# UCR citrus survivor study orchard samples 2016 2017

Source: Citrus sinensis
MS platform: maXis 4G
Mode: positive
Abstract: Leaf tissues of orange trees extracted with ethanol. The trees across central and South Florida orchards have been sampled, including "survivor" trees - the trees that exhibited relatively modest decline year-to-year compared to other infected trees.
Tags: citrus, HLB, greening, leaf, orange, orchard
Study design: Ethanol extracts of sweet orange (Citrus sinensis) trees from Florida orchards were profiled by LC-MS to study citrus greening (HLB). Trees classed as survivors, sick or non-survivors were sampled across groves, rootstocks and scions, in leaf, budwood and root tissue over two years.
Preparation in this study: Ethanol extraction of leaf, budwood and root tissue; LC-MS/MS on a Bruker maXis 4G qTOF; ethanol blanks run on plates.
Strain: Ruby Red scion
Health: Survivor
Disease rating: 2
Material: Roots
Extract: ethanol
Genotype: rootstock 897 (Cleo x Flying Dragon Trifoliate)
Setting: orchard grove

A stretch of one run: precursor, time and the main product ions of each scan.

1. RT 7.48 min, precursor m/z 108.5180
ms2 = {77.996: 10, 87.005: 13, 98.512: 100}

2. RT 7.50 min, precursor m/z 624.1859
ms2 = {105.032: 6, 164.082: 6, 174.035: 6, 214.056: 6, 225.137: 7, 226.938: 6, 244.057: 26, 259.099: 6, 264.139: 8, 272.056: 60, 273.061: 67, 274.073: 18, 284.160: 6, 312.089: 6, 326.037: 6, 329.959: 7, 337.111: 8, 352.125: 5, 353.141: 9, 380.184: 12, 413.976: 8, 419.179: 5, 491.395: 5, 506.150: 10, 509.394: 6, 533.278: 6, 534.162: 9, 540.003: 15, 540.959: 5, 560.816: 6, 562.260: 9, 613.684: 6, 622.024: 91, 622.215: 8, 622.362: 6, 624.186: 100}

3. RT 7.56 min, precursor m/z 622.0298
ms2 = {123.998: 4, 132.982: 4, 162.031: 6, 191.033: 5, 215.069: 8, 244.062: 11, 249.113: 5, 251.069: 5, 264.929: 4, 266.143: 5, 273.062: 7, 274.932: 6, 280.063: 5, 284.165: 5, 287.940: 5, 311.948: 5, 324.124: 8, 329.942: 5, 333.951: 7, 338.112: 8, 351.968: 6, 394.146: 6, 394.824: 5, 413.273: 4, 437.161: 5, 485.531: 5, 496.835: 5, 502.183: 5, 515.130: 5, 527.702: 6, 528.186: 4, 540.026: 8, 551.361: 5, 552.332: 6, 608.341: 6, 622.030: 100}

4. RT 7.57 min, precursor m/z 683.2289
ms2 = {95.087: 5, 175.039: 24, 176.041: 11, 187.041: 7, 199.035: 9, 201.055: 8, 213.054: 25, 213.094: 4, 215.069: 43, 216.070: 15, 239.071: 6, 239.103: 4, 241.087: 5, 242.079: 4, 253.090: 11, 267.102: 39, 268.106: 7, 269.118: 11, 281.120: 23, 286.845: 4, 303.932: 5, 335.053: 7, 349.068: 7, 350.066: 5, 361.074: 13, 362.069: 7, 399.088: 4, 401.100: 10, 402.096: 6, 413.112: 8, 427.117: 5, 427.789: 5, 455.150: 100, 456.157: 37, 491.318: 6, 683.227: 29}

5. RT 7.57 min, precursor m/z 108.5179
ms2 = {78.898: 20, 86.009: 22, 87.005: 100, 96.007: 9, 97.952: 21, 104.986: 11, 105.029: 39}

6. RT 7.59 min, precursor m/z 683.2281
ms2 = {133.068: 5, 158.962: 4, 167.092: 7, 175.038: 11, 184.125: 4, 189.058: 7, 203.075: 6, 213.054: 13, 214.061: 8, 215.046: 6, 215.070: 47, 216.072: 10, 241.086: 10, 256.120: 5, 267.099: 12, 278.162: 5, 279.103: 6, 281.121: 17, 293.122: 14, 295.140: 6, 309.307: 8, 335.028: 5, 336.074: 7, 346.114: 5, 349.071: 6, 361.071: 8, 375.086: 6, 401.114: 12, 455.149: 100, 456.154: 15, 481.844: 5, 507.181: 6, 594.136: 5, 604.344: 5, 630.662: 8, 683.232: 20}

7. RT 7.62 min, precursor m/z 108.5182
ms2 = {87.004: 16, 94.012: 10, 97.512: 17, 98.513: 100, 100.330: 4, 106.522: 9}

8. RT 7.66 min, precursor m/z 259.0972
ms2 = {116.066: 5, 118.920: 3, 143.071: 5, 152.062: 6, 158.979: 5, 164.941: 5, 171.029: 5, 177.049: 5, 187.045: 3, 201.054: 6, 202.027: 5, 205.052: 4, 213.065: 5, 215.035: 4, 217.057: 5, 217.081: 6, 219.069: 6, 223.232: 10, 227.030: 7, 228.075: 5, 229.052: 22, 230.048: 8, 230.813: 4, 231.100: 8, 240.086: 3, 243.057: 7, 243.109: 5, 244.071: 12, 259.094: 100}

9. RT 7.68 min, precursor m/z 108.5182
ms2 = {77.996: 37, 87.005: 100, 96.011: 47, 98.012: 65, 106.906: 63}

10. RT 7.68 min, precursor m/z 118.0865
ms2 = {90.945: 6, 118.087: 100}

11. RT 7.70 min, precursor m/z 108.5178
ms2 = {86.506: 8, 87.003: 52, 95.999: 23, 97.514: 11, 98.512: 100}

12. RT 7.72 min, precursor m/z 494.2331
ms2 = {154.067: 7, 187.035: 7, 194.102: 8, 213.057: 33, 220.110: 7, 229.082: 11, 236.142: 8, 246.131: 8, 252.138: 7, 266.154: 9, 317.119: 12, 333.080: 7, 354.108: 11, 355.117: 15, 357.126: 7, 370.141: 8, 379.120: 10, 380.123: 9, 391.452: 8, 394.147: 59, 404.192: 7, 405.135: 8, 406.149: 7, 410.159: 8, 412.158: 60, 413.154: 7, 413.473: 7, 420.162: 24, 421.159: 17, 436.195: 8, 445.178: 8, 462.194: 9, 475.866: 7, 476.222: 100, 477.228: 33, 494.237: 46}

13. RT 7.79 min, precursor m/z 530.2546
ms2 = {128.061: 2, 131.050: 16, 145.065: 3, 175.033: 2, 187.045: 3, 189.056: 100, 190.056: 5, 200.042: 2, 203.071: 23, 204.074: 2, 213.062: 3, 217.079: 3, 229.090: 5, 232.916: 2, 243.102: 3, 255.103: 18, 256.103: 2, 269.116: 5, 270.123: 3, 283.058: 3, 283.133: 21, 284.139: 6, 295.129: 2, 309.154: 3, 343.037: 2, 363.082: 7, 377.103: 8, 485.196: 79, 486.199: 19, 487.206: 5, 528.212: 5, 530.256: 5}

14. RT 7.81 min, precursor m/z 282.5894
ms2 = {95.088: 8, 109.099: 6, 131.049: 3, 150.032: 6, 151.027: 5, 153.070: 6, 167.084: 4, 168.042: 6, 170.978: 5, 174.043: 5, 176.903: 9, 182.072: 6, 183.081: 4, 189.054: 13, 197.097: 9, 208.052: 5, 210.064: 4, 221.053: 7, 225.093: 13, 227.225: 3, 238.937: 4, 248.997: 4, 262.077: 39, 262.273: 9, 263.077: 13, 270.982: 6, 271.083: 100, 271.724: 7, 271.781: 6, 271.809: 5, 272.091: 7, 272.231: 5, 280.084: 10, 280.182: 3}

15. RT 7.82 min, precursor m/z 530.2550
ms2 = {119.989: 4, 131.051: 8, 159.084: 4, 161.060: 5, 167.054: 4, 167.080: 3, 177.059: 5, 187.039: 8, 189.056: 100, 190.053: 8, 203.073: 34, 215.071: 9, 217.085: 11, 229.086: 7, 230.043: 3, 243.105: 11, 255.106: 21, 256.105: 4, 269.120: 8, 283.058: 3, 283.128: 14, 286.070: 15, 295.135: 4, 309.154: 8, 321.923: 3, 389.100: 6, 398.989: 5, 408.095: 5, 449.084: 3, 485.199: 90, 486.196: 23, 487.161: 4, 487.207: 5, 528.160: 16, 528.209: 8, 530.261: 8}

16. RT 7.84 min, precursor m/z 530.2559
ms2 = {131.048: 12, 133.063: 8, 148.033: 8, 187.038: 7, 189.055: 69, 190.053: 8, 217.080: 7, 229.036: 13, 236.928: 7, 242.118: 7, 243.059: 7, 243.097: 7, 255.103: 34, 258.080: 22, 259.086: 8, 269.116: 10, 283.134: 18, 286.070: 45, 287.075: 26, 303.227: 7, 360.827: 7, 377.110: 10, 441.848: 9, 464.336: 8, 485.148: 13, 485.200: 100, 486.150: 7, 486.202: 14, 509.229: 9, 516.598: 8, 527.197: 11, 527.682: 10, 528.111: 16, 528.167: 99, 528.236: 12, 530.261: 12}

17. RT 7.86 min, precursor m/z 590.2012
ms2 = {131.054: 2, 177.119: 2, 188.074: 3, 218.095: 2, 238.161: 2, 251.070: 3, 254.044: 3, 254.082: 2, 254.115: 4, 266.208: 3, 267.051: 9, 269.057: 2, 280.063: 5, 308.067: 2, 310.108: 36, 311.115: 10, 322.120: 2, 324.083: 2, 324.129: 3, 325.114: 3, 338.102: 51, 339.104: 11, 427.515: 2, 440.089: 2, 457.204: 2, 462.056: 3, 474.007: 2, 517.210: 3, 518.127: 3, 520.189: 3, 530.180: 14, 547.168: 3, 576.163: 4, 576.849: 3, 580.332: 2, 590.203: 100}

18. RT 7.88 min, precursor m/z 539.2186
ms2 = {184.073: 16, 195.103: 3, 201.041: 5, 218.097: 3, 220.109: 2, 232.116: 3, 234.129: 5, 243.122: 2, 244.006: 3, 244.061: 30, 245.071: 2, 248.149: 4, 250.159: 19, 251.160: 6, 252.176: 4, 258.076: 2, 272.055: 97, 273.058: 8, 274.072: 7, 298.070: 3, 324.084: 2, 338.096: 2, 481.182: 3, 507.493: 2, 521.207: 19, 522.211: 7, 536.374: 8, 537.348: 2, 537.384: 2, 539.218: 100}

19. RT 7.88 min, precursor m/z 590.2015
ms2 = {176.030: 1, 226.052: 1, 242.048: 3, 255.060: 1, 256.064: 1, 267.052: 1, 268.049: 1, 280.062: 6, 283.151: 1, 292.095: 1, 294.068: 1, 297.260: 1, 300.030: 1, 307.075: 1, 308.061: 2, 308.096: 1, 310.074: 2, 310.110: 29, 311.116: 5, 325.097: 1, 338.102: 39, 338.179: 2, 339.108: 8, 340.120: 1, 408.008: 2, 481.212: 1, 517.232: 2, 530.187: 6, 531.178: 1, 532.670: 1, 548.186: 2, 562.179: 2, 576.165: 4, 578.782: 1, 588.151: 1, 590.203: 100}

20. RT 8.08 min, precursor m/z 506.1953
ms2 = {133.091: 1, 160.964: 1, 179.066: 1, 185.061: 1, 203.079: 1, 203.175: 2, 208.111: 2, 220.111: 1, 235.088: 2, 235.141: 2, 238.157: 2, 259.090: 1, 264.100: 9, 265.022: 2, 265.086: 40, 266.086: 6, 266.151: 5, 269.080: 2, 282.109: 2, 283.073: 1, 292.067: 1, 306.114: 2, 362.246: 1, 379.215: 1, 384.129: 2, 398.104: 2, 408.166: 2, 413.960: 2, 424.170: 1, 431.250: 2, 436.193: 2, 450.092: 1, 478.750: 2, 488.250: 2, 490.258: 2, 506.195: 100}

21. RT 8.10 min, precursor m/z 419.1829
ms2 = {120.988: 3, 203.074: 3, 269.095: 2, 290.994: 3, 295.195: 3, 297.121: 2, 305.078: 25, 306.081: 3, 307.100: 6, 310.117: 2, 320.107: 5, 321.116: 8, 321.148: 3, 322.123: 2, 323.072: 2, 335.119: 5, 339.117: 3, 349.095: 3, 350.073: 3, 350.113: 41, 351.120: 93, 352.122: 16, 352.177: 3, 352.688: 2, 353.132: 4, 357.152: 2, 369.148: 4, 375.295: 3, 382.931: 2, 389.182: 2, 395.057: 4, 412.878: 2, 417.251: 7, 417.316: 2, 419.182: 100}

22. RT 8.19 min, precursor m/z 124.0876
ms2 = {84.957: 13, 124.088: 100}

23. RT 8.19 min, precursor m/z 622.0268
ms2 = {182.099: 7, 208.116: 8, 240.099: 8, 241.040: 10, 252.129: 10, 260.039: 9, 263.944: 8, 266.157: 24, 266.932: 8, 274.943: 12, 279.083: 12, 284.050: 9, 285.946: 8, 303.140: 8, 310.075: 13, 310.105: 16, 311.065: 14, 322.097: 8, 331.833: 7, 337.142: 11, 338.102: 11, 340.120: 19, 341.127: 16, 351.666: 9, 370.095: 8, 421.147: 9, 475.992: 12, 485.059: 9, 485.151: 8, 547.218: 18, 557.583: 9, 558.015: 9, 619.393: 7, 620.270: 10, 620.471: 9, 622.024: 100}

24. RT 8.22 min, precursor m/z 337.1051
ms2 = {81.954: 4, 176.946: 4, 184.832: 7, 214.872: 6, 230.098: 6, 230.897: 5, 238.088: 5, 248.048: 9, 253.176: 9, 256.049: 5, 272.080: 6, 274.994: 6, 276.788: 3, 277.110: 4, 278.228: 4, 278.960: 4, 281.087: 6, 282.077: 5, 282.243: 6, 284.094: 4, 285.845: 5, 289.111: 4, 292.059: 5, 293.065: 8, 295.018: 9, 305.105: 4, 310.932: 7, 312.091: 6, 322.104: 7, 323.108: 7, 324.077: 6, 335.085: 6, 335.133: 6, 335.268: 3, 337.106: 100}

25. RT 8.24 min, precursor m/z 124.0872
ms2 = {113.965: 8, 124.087: 100}

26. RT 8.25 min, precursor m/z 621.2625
ms2 = {139.027: 3, 163.041: 6, 184.108: 4, 224.117: 4, 232.102: 4, 238.153: 3, 248.097: 4, 252.133: 4, 266.156: 13, 268.171: 5, 281.147: 5, 284.061: 9, 292.104: 5, 308.053: 4, 310.107: 13, 311.114: 10, 321.146: 100, 322.087: 3, 322.154: 17, 323.078: 10, 324.091: 6, 338.105: 26, 340.116: 12, 349.962: 4, 405.117: 4, 415.107: 3, 454.222: 4, 463.015: 3, 470.267: 4, 519.517: 4, 539.227: 5, 540.006: 3, 603.246: 5, 605.247: 4, 619.439: 5, 621.261: 23}

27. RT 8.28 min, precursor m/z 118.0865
ms2 = {75.936: 4, 118.086: 100}

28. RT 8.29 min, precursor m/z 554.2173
ms2 = {133.975: 1, 177.115: 1, 203.073: 2, 245.078: 1, 268.059: 1, 270.066: 1, 280.062: 2, 282.067: 1, 287.060: 1, 292.098: 1, 296.094: 2, 298.070: 2, 306.088: 3, 308.055: 1, 309.057: 1, 310.109: 9, 311.121: 3, 313.146: 3, 314.116: 1, 324.080: 1, 338.107: 10, 339.109: 2, 406.153: 1, 414.874: 1, 473.161: 2, 512.225: 1, 533.459: 1, 534.096: 1, 536.206: 3, 537.002: 1, 537.205: 2, 539.172: 1, 539.201: 1, 548.344: 1, 551.356: 2, 554.219: 100}

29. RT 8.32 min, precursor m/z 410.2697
ms2 = {80.947: 3, 93.074: 3, 121.030: 19, 128.061: 5, 164.071: 30, 179.142: 3, 180.067: 100, 182.067: 4, 196.081: 5, 216.035: 4, 232.129: 4, 233.081: 3, 248.097: 5, 248.143: 4, 251.096: 5, 266.074: 3, 269.124: 3, 279.101: 3, 281.214: 4, 284.793: 4, 299.072: 3, 327.113: 3, 329.169: 3, 342.203: 8, 345.999: 3, 348.810: 3, 349.142: 6, 351.141: 4, 360.231: 3, 368.162: 10, 375.723: 4, 383.103: 3, 386.454: 4, 402.237: 3, 402.850: 5, 410.266: 94}

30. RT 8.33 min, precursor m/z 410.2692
ms2 = {86.027: 6, 104.035: 2, 105.075: 2, 109.105: 2, 121.028: 15, 125.964: 2, 133.843: 3, 150.010: 2, 162.134: 2, 164.074: 10, 165.073: 2, 180.065: 53, 181.020: 2, 181.069: 2, 182.070: 2, 186.936: 3, 190.951: 2, 213.091: 2, 220.164: 2, 232.130: 2, 233.025: 2, 246.085: 2, 248.132: 4, 255.057: 2, 299.084: 3, 302.872: 2, 325.871: 2, 331.347: 2, 342.211: 5, 343.206: 2, 349.146: 5, 355.139: 2, 380.726: 2, 386.142: 3, 398.070: 2, 410.269: 100}

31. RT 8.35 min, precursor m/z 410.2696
ms2 = {79.055: 4, 90.977: 3, 97.064: 3, 101.022: 4, 104.031: 3, 121.030: 19, 122.033: 4, 132.990: 4, 147.114: 4, 161.063: 3, 161.135: 16, 162.099: 5, 164.070: 18, 175.044: 6, 180.034: 5, 180.066: 95, 181.070: 9, 223.192: 4, 232.140: 6, 248.106: 6, 249.126: 4, 262.929: 5, 272.079: 3, 280.966: 3, 301.748: 5, 327.838: 4, 332.170: 4, 341.190: 4, 342.207: 11, 349.145: 4, 385.975: 3, 390.734: 4, 397.026: 5, 406.277: 3, 408.222: 4, 410.267: 100}

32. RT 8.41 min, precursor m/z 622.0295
ms2 = {133.085: 6, 182.100: 6, 189.123: 5, 192.940: 5, 193.089: 6, 195.103: 5, 238.062: 6, 266.155: 11, 310.077: 6, 310.111: 6, 311.003: 8, 329.139: 11, 338.094: 12, 339.100: 5, 340.113: 10, 349.977: 6, 351.972: 5, 383.159: 5, 385.317: 7, 397.211: 5, 400.103: 7, 416.353: 6, 419.150: 6, 420.142: 9, 430.092: 5, 455.979: 8, 470.072: 6, 475.983: 5, 477.960: 6, 507.185: 5, 548.744: 6, 554.038: 7, 586.223: 8, 618.588: 6, 619.440: 7, 622.031: 100}

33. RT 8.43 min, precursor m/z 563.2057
ms2 = {80.951: 18, 163.061: 9, 191.047: 10, 202.086: 12, 206.987: 12, 231.022: 9, 251.067: 20, 252.072: 15, 253.090: 13, 260.139: 13, 272.056: 9, 282.343: 13, 283.956: 10, 296.089: 10, 298.068: 12, 308.091: 12, 310.103: 9, 322.077: 9, 335.134: 9, 337.108: 26, 338.104: 31, 340.114: 10, 403.147: 10, 404.984: 14, 417.164: 15, 419.068: 16, 463.786: 10, 466.102: 14, 483.007: 12, 483.198: 10, 489.084: 12, 534.147: 12, 542.130: 11, 557.186: 11, 561.613: 12, 563.198: 100}

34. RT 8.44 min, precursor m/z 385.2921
ms2 = {85.100: 7, 135.050: 4, 209.962: 6, 249.994: 5, 284.940: 3, 299.026: 6, 317.008: 5, 333.902: 7, 337.800: 8, 343.241: 5, 345.251: 5, 351.179: 5, 363.829: 6, 372.167: 5, 383.233: 6, 383.276: 5, 385.292: 100}

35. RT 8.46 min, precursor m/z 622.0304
ms2 = {140.073: 8, 151.018: 6, 178.993: 9, 202.059: 5, 234.135: 5, 245.930: 6, 250.147: 5, 254.004: 6, 266.153: 6, 268.174: 5, 283.017: 5, 287.133: 9, 308.091: 5, 317.102: 6, 321.943: 5, 323.170: 6, 336.095: 5, 339.110: 5, 351.983: 9, 377.034: 6, 406.206: 5, 416.887: 6, 420.139: 4, 432.008: 5, 438.077: 4, 457.975: 4, 464.190: 5, 475.954: 6, 497.998: 6, 519.981: 5, 537.918: 6, 567.205: 5, 602.347: 6, 604.142: 6, 619.474: 6, 622.030: 100}

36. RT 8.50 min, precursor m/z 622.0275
ms2 = {145.027: 6, 146.982: 12, 189.012: 7, 199.077: 5, 223.139: 5, 230.054: 6, 245.924: 5, 248.985: 6, 259.040: 6, 288.940: 5, 309.954: 5, 314.949: 6, 321.946: 8, 345.247: 6, 347.181: 6, 352.939: 5, 358.047: 5, 391.229: 10, 418.767: 5, 419.141: 6, 423.933: 8, 475.996: 10, 477.984: 5, 478.982: 5, 483.159: 5, 485.861: 5, 486.074: 6, 501.537: 5, 529.202: 6, 558.029: 18, 562.966: 5, 564.154: 5, 575.187: 7, 577.560: 5, 600.045: 7, 622.028: 100}

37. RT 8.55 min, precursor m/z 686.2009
ms2 = {133.103: 2, 250.948: 2, 285.065: 3, 289.003: 3, 349.145: 3, 420.045: 2, 426.179: 3, 436.077: 3, 440.146: 2, 450.097: 4, 451.085: 4, 452.076: 2, 465.107: 3, 467.129: 3, 470.090: 3, 470.234: 2, 478.126: 3, 479.121: 3, 480.061: 2, 481.106: 3, 482.120: 2, 494.161: 5, 496.099: 3, 502.822: 3, 508.114: 3, 510.155: 2, 521.107: 3, 538.150: 13, 539.148: 9, 566.149: 12, 625.952: 3, 658.152: 4, 658.212: 25, 659.212: 10, 669.198: 2, 686.204: 100}

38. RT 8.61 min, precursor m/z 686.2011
ms2 = {105.075: 6, 175.110: 4, 175.919: 3, 195.074: 5, 240.897: 3, 243.103: 4, 303.845: 3, 315.034: 5, 337.104: 3, 362.110: 4, 374.137: 3, 380.120: 3, 396.897: 3, 401.092: 4, 452.117: 3, 457.173: 4, 467.093: 3, 485.282: 5, 492.099: 4, 509.110: 4, 518.112: 4, 538.163: 7, 539.146: 7, 567.134: 4, 569.470: 4, 634.154: 4, 642.194: 4, 642.302: 4, 650.865: 5, 658.206: 20, 659.199: 10, 661.217: 5, 675.676: 7, 679.932: 3, 683.135: 6, 686.205: 100}

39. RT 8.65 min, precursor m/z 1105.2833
ms2 = {489.086: 9, 514.093: 11, 515.090: 3, 529.112: 8, 530.122: 4, 544.072: 4, 544.140: 100, 545.140: 35, 546.141: 8}

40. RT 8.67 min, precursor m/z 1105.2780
ms2 = {144.005: 2, 166.063: 4, 220.935: 3, 245.035: 3, 401.119: 2, 448.092: 3, 465.080: 2, 486.089: 3, 489.097: 8, 493.234: 2, 493.334: 3, 502.127: 3, 514.093: 11, 515.080: 5, 517.119: 3, 517.145: 3, 528.117: 4, 529.103: 3, 529.139: 3, 531.121: 2, 544.138: 100, 545.143: 38, 546.147: 12, 547.147: 2, 554.222: 2, 622.219: 3, 640.081: 3, 879.061: 3, 881.938: 4, 911.574: 2, 917.062: 3, 978.007: 2, 1002.928: 2, 1007.713: 3, 1013.671: 4, 1103.530: 3}
